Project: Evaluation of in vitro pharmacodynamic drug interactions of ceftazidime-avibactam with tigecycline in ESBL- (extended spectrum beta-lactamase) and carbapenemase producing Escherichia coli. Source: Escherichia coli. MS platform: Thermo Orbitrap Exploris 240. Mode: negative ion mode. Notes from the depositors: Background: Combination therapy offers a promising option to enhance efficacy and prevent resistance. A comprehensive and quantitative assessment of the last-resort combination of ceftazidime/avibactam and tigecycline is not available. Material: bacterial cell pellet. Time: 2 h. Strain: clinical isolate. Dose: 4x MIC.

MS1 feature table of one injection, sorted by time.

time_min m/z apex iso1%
14.57 155.0020 6.9e5 -
14.57 305.0690 4.1e5 24
14.57 611.1446 3.0e5 22
14.58 194.9060 2.2e6 -
14.58 134.8948 4.2e5 -
14.58 195.9060 2.7e5 9
14.58 192.9116 1.0e5 -
14.59 205.0355 2.7e5 8
14.60 166.9753 6.9e5 4
14.60 78.9591 5.5e5 -
14.60 191.0200 5.0e5 6
14.60 244.9526 1.2e5 -
14.60 463.9994 1.1e5 15
14.61 442.0176 1.2e6 13
14.61 246.0621 5.6e5 9
14.61 228.0516 2.3e5 12
14.61 304.0612 7.6e4 -
14.62 61.0182 2.0e6 -
14.62 482.9616 2.5e5 13
14.63 444.0565 1.2e5 -
14.64 146.9661 4.4e5 -
14.65 61.0182 2.0e6 -
14.67 133.0144 2.2e6 -
14.68 145.0984 1.9e6 6
14.68 233.1216 3.1e5 -
14.68 325.0839 1.5e5 12
14.69 150.1152 1.8e5 -
14.69 227.1015 1.4e5 9
14.69 209.0772 8.0e4 -
14.70 249.0956 1.1e5 -
14.70 587.6662 8.5e4 43
14.71 146.9661 7.9e5 -
14.71 236.0962 9.3e4 -
14.73 106.0412 1.3e5 -
14.75 91.0302 8.0e4 -
14.79 61.0182 2.0e6 -
14.79 141.0171 1.9e6 -
14.80 65.0146 1.9e5 5
14.82 83.0251 4.0e5 -
14.83 601.0091 1.4e5 21
14.84 579.0271 9.1e5 18
14.84 402.9956 2.9e5 12
14.84 289.0102 1.7e5 19
14.84 638.9648 7.3e4 22
14.85 300.0010 9.0e4 -
14.86 145.0984 3.1e5 -
14.89 141.0171 1.9e6 -
14.89 314.9307 7.3e4 -
14.91 61.0182 1.8e6 -
14.91 355.9785 8.2e4 -
14.94 141.0171 1.9e6 -
14.99 83.0252 4.3e5 -
15.00 278.0007 2.1e5 -
15.01 313.9312 2.4e5 -
15.02 179.0383 1.6e5 -
15.03 106.0412 1.5e5 -
15.03 288.9091 9.5e4 -
15.05 155.0019 7.4e5 -
15.05 286.9121 2.4e5 -
15.06 141.0171 1.9e6 -
15.06 763.6964 1.4e5 68
15.06 66.2413 8.6e4 -
15.08 66.1855 3.2e5 -
15.08 112.9374 9.0e4 -
15.10 106.0412 2.6e5 -
15.10 65.0146 2.2e5 -
15.10 91.0303 9.6e4 -
15.11 61.0182 2.2e6 -
15.11 191.0199 6.6e5 -
15.12 134.8948 5.8e5 -
15.12 119.0171 2.3e5 -
15.12 637.1248 9.9e4 18
15.12 644.6099 8.8e4 72
15.13 66.1855 6.2e5 -
15.13 222.9682 7.9e4 -
15.14 73.0296 4.8e5 -
15.14 617.6455 4.1e5 55
15.14 66.2413 3.2e5 -
15.14 136.8919 2.0e5 -
15.14 628.6362 1.8e5 45
15.14 626.1341 1.8e5 56
15.15 606.6546 1.5e6 47
15.15 614.6411 7.4e5 42
15.15 625.6322 4.7e5 21
15.15 306.0768 3.4e5 11
15.15 636.6231 2.0e5 29
15.15 633.6190 1.0e5 58
15.16 191.0200 1.3e6 7
15.16 155.0019 8.1e5 -
15.16 205.0355 6.0e5 8
15.16 236.9882 2.1e5 -
15.16 66.2970 8.8e4 -
15.16 647.6145 7.3e4 47
15.17 129.0195 1.1e5 -
15.17 644.6511 7.9e4 -
15.17 135.8950 7.4e4 -
15.18 158.9393 1.5e5 -
15.19 133.0144 2.2e6 -
15.19 89.0245 4.0e5 -
15.20 61.0182 2.1e6 -
